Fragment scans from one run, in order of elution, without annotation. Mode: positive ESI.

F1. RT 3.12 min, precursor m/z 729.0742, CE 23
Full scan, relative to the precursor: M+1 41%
mass = [112.0542, 114.0320, 149.9057, 327.2809, 599.1152, 610.6604]
relInt = [6, 5, 6, 6, 100, 6]

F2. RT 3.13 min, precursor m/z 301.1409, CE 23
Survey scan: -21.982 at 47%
mass = [202.0654, 301.1411]
relInt = [3, 100]

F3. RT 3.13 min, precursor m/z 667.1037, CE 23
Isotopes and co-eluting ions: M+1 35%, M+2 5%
mass = [90.9768, 96.1102, 101.8910, 105.0443, 210.1373, 284.7850, 600.1191]
relInt = [42, 28, 28, 23, 31, 26, 100]

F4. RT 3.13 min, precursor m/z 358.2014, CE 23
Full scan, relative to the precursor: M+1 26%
mass = [169.0587]
relInt = [100]

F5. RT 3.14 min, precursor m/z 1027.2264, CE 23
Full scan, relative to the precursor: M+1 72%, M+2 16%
mass = [599.1149, 600.1176, 1027.2268]
relInt = [3, 1, 100]

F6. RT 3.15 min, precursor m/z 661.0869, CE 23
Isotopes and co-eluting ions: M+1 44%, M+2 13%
mass = [118.0216, 162.9553, 245.0794, 248.7851, 327.6630, 566.6625, 578.4194, 633.0888, 661.0861]
relInt = [2, 1, 1, 1, 1, 2, 1, 2, 100]

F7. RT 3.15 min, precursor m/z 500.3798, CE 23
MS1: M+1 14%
mass = [57.9249, 59.0492, 59.0555, 70.9554, 79.9899, 81.0286, 87.0918, 149.0437, 175.1331, 224.1725, 357.1460]
relInt = [67, 81, 84, 78, 73, 65, 66, 77, 100, 72, 97]

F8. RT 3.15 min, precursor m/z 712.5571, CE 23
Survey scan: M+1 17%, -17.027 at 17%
mass = [141.0084, 151.0084, 600.1253]
relInt = [92, 92, 100]

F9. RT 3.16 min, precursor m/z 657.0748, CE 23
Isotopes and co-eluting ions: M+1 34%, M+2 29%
mass = [80.9478, 311.2608, 582.2780, 599.1149]
relInt = [100, 2, 2, 20]

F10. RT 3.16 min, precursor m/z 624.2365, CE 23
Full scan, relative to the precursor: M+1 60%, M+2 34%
mass = [66.0739, 140.0066, 173.0159, 195.2396, 196.1420, 221.0842, 295.1032, 325.0054, 365.2609]
relInt = [42, 42, 39, 43, 43, 100, 63, 42, 51]

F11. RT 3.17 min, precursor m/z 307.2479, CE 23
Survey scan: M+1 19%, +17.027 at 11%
mass = [80.9403, 123.1326, 246.2357]
relInt = [85, 83, 100]

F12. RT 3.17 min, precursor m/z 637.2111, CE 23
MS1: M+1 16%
mass = [116.9570, 195.0422, 397.1895, 620.1841]
relInt = [7, 9, 8, 100]

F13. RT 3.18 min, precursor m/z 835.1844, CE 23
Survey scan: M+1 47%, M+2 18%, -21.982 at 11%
mass = [356.0719, 357.0667, 599.1147, 835.1843]
relInt = [1, 1, 1, 100]

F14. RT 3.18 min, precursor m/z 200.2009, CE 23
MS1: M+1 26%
mass = [88.0756, 200.2007]
relInt = [1, 100]

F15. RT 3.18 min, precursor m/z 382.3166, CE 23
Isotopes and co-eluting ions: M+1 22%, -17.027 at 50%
mass = [197.2150, 267.1197, 281.1356, 327.1410]
relInt = [27, 43, 28, 100]

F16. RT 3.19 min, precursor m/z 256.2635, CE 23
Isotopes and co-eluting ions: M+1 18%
mass = [256.2634]
relInt = [100]

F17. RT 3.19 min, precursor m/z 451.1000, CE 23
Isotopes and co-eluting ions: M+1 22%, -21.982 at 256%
mass = [54.0480, 56.9443, 73.1044, 75.0735, 180.9590, 181.0229, 199.0753, 291.7304, 293.3266, 451.0996]
relInt = [2, 3, 2, 3, 2, 3, 8, 2, 3, 100]

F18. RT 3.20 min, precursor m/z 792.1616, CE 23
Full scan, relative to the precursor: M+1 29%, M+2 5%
mass = [117.0910, 792.1611]
relInt = [1, 100]

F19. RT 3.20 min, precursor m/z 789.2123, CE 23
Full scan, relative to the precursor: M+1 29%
mass = [82.9449, 193.0496, 194.0534, 195.0548, 348.9351, 599.1141, 640.4824, 759.7969, 771.1829, 772.0949, 772.1851, 784.1851]
relInt = [3, 16, 8, 3, 2, 4, 2, 2, 13, 5, 100, 2]

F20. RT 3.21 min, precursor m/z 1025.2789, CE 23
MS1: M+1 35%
mass = [164.1028, 193.0496, 280.0548, 339.3737, 391.9769, 429.1196, 501.8634, 599.1169, 600.1228, 791.1581, 841.9240, 930.0767, 964.2244, 1007.2495, 1008.2533]
relInt = [2, 6, 3, 3, 3, 3, 2, 10, 5, 9, 3, 3, 3, 7, 100]

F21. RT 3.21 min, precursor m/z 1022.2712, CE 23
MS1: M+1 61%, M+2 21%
mass = [193.0496, 385.0917, 429.1179, 961.2169, 1005.2444, 1006.2474]
relInt = [9, 9, 10, 2, 100, 6]

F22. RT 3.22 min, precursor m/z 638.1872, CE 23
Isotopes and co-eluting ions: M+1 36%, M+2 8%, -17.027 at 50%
mass = [195.1761, 272.9020, 317.7113, 411.7965, 621.1668, 630.5943]
relInt = [11, 11, 12, 14, 100, 13]

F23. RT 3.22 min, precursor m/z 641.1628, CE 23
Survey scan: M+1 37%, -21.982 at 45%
mass = [95.1166, 222.1734, 465.8427, 504.4020, 641.1619]
relInt = [1, 1, 1, 1, 100]

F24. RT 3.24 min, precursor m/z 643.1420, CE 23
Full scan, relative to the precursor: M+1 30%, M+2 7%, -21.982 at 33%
mass = [82.0563, 259.9424, 336.9403, 400.4115, 463.3909, 501.9354, 643.1404]
relInt = [2, 1, 1, 2, 1, 2, 100]

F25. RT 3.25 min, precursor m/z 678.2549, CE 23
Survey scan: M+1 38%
mass = [74.9731, 532.1318, 574.7119]
relInt = [97, 100, 97]

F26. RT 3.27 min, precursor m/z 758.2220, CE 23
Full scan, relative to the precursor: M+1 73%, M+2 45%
mass = [105.0789, 149.0446, 167.0553, 221.0844, 223.0651, 225.0431, 239.0949, 270.7191, 281.0509, 295.1031, 299.0616, 341.0186, 355.0696, 359.0275, 415.0369, 429.0884, 503.1069, 563.0719]
relInt = [5, 9, 7, 21, 6, 7, 21, 5, 38, 7, 100, 10, 38, 39, 45, 62, 62, 5]

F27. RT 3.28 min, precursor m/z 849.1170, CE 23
mass = [115.0755, 117.0910, 157.1226, 175.1327, 233.1752, 599.1177, 791.1578, 792.1610]
relInt = [4, 22, 2, 10, 4, 2, 100, 4]

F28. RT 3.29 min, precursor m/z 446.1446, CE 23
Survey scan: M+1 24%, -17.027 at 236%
mass = [54.5812, 55.4207, 59.7177, 78.8571, 107.4666, 190.5445]
relInt = [86, 97, 100, 79, 93, 95]

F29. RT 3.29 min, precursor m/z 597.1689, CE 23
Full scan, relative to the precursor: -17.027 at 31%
mass = [65.4957, 68.8578, 79.2469, 91.4086, 96.2987, 110.0760, 110.7418, 114.6600, 143.4239, 207.8479, 334.6389, 580.1427]
relInt = [34, 41, 31, 30, 34, 31, 38, 33, 35, 37, 36, 100]

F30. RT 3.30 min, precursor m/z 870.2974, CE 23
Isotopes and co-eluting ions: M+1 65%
mass = [102.1277, 134.0750, 291.0667, 421.3717, 499.4962, 599.1177, 608.1877]
relInt = [100, 3, 3, 3, 3, 5, 4]

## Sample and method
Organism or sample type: Homo sapiens
Mass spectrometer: Thermo Orbitrap Exploris 240
Study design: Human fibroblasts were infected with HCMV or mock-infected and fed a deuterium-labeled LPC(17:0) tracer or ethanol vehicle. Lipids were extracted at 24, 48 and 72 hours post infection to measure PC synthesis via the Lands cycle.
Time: 48 hours post infection
Treatment: HCMV infection (TB40/E-GFP)
Strain: HFF-hTERT fibroblasts
Material: cultured fibroblast cells
Sample: chromatography: Reversed phase; Phenomenex Kinetex C18 (100 x 2.1mm,2.6um)
Study: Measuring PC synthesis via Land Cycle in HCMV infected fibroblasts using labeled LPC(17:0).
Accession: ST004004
